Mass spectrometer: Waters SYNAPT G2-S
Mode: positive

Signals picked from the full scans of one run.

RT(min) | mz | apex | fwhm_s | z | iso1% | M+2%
14.44 | 636.539 | 1.1e3 | 14 | - | - | -
14.44 | 664.514 | 1.1e3 | 14 | - | - | -
14.44 | 703.553 | 9.7e2 | 14 | - | - | -
14.44 | 703.273 | 9.6e2 | 16 | - | - | -
14.44 | 731.582 | 9.5e2 | 29 | - | - | -
14.44 | 485.342 | 9.1e2 | 27 | - | - | -
14.44 | 229.159 | 8.8e2 | 37 | - | - | -
14.44 | 235.187 | 7.4e2 | 14 | - | - | -
14.44 | 717.624 | 7.1e2 | 8 | - | - | -
14.44 | 721.556 | 6.6e2 | 27 | - | - | -
14.44 | 726.684 | 6.4e2 | 25 | - | - | -
14.44 | 495.346 | 6.4e2 | 23 | - | - | -
14.44 | 297.265 | 5.6e2 | 16 | - | - | -
14.44 | 90.983 | 5.4e2 | 14 | - | - | -
14.44 | 665.453 | 4.9e2 | 19 | - | - | -
14.47 | 621.424 | 1.2e3 | 17 | - | - | -
14.47 | 693.585 | 1.1e3 | 25 | - | - | -
14.47 | 577.494 | 9.6e2 | 14 | - | - | -
14.47 | 905.792 | 9.0e2 | 45 | - | - | -
14.47 | 600.492 | 7.8e2 | 18 | - | - | -
14.47 | 666.693 | 7.6e2 | 10 | - | - | -
14.47 | 665.476 | 7.4e2 | 10 | - | - | -
14.47 | 396.245 | 6.8e2 | 36 | - | - | -
14.47 | 749.594 | 6.2e2 | 27 | - | - | -
14.47 | 723.203 | 5.6e2 | 25 | - | - | -
14.51 | 435.405 | 7.3e2 | 12 | - | - | -
14.51 | 381.208 | 4.5e2 | 18 | - | - | -
14.56 | 356.217 | 9.7e2 | 10 | - | - | -
14.60 | 80.003 | 1.5e3 | 8 | - | - | -
14.60 | 125.981 | 1.4e3 | 10 | - | - | -
14.60 | 138.991 | 1.2e3 | 6 | - | - | -
14.60 | 405.167 | 1.2e3 | 8 | - | - | -
14.60 | 88.011 | 1.1e3 | 18 | - | - | -
14.60 | 215.906 | 1.1e3 | 8 | - | - | -
14.60 | 133.985 | 1.0e3 | 8 | - | - | -
14.60 | 110.017 | 9.2e2 | 6 | - | - | -
14.60 | 125.973 | 7.2e2 | 14 | - | - | -
14.60 | 313.930 | 6.5e2 | 19 | - | - | -
14.60 | 135.981 | 4.4e2 | 13 | - | - | -
14.63 | 378.172 | 1.3e3 | 6 | - | - | -
14.63 | 105.962 | 1.3e3 | 14 | - | - | -
14.63 | 305.133 | 1.2e3 | 6 | - | - | -
14.63 | 112.975 | 1.1e3 | 8 | - | - | -
14.63 | 197.932 | 9.5e2 | 6 | - | - | -
14.63 | 156.902 | 8.2e2 | 6 | - | - | -
14.63 | 100.975 | 6.7e2 | 14 | - | - | -
14.63 | 295.917 | 5.2e2 | 13 | - | - | -
14.66 | 109.978 | 9.0e2 | 14 | - | - | -
14.66 | 547.277 | 5.3e2 | 21 | - | - | -
14.66 | 113.985 | 5.2e2 | 12 | - | - | -
14.66 | 141.946 | 4.4e2 | 21 | - | - | -
14.72 | 220.880 | 4.0e2 | 9 | - | - | -
14.82 | 986.429 | 5.7e2 | 13 | - | - | -
14.85 | 90.910 | 4.8e2 | 6 | - | - | -
14.88 | 158.961 | 1.1e3 | 10 | - | - | -
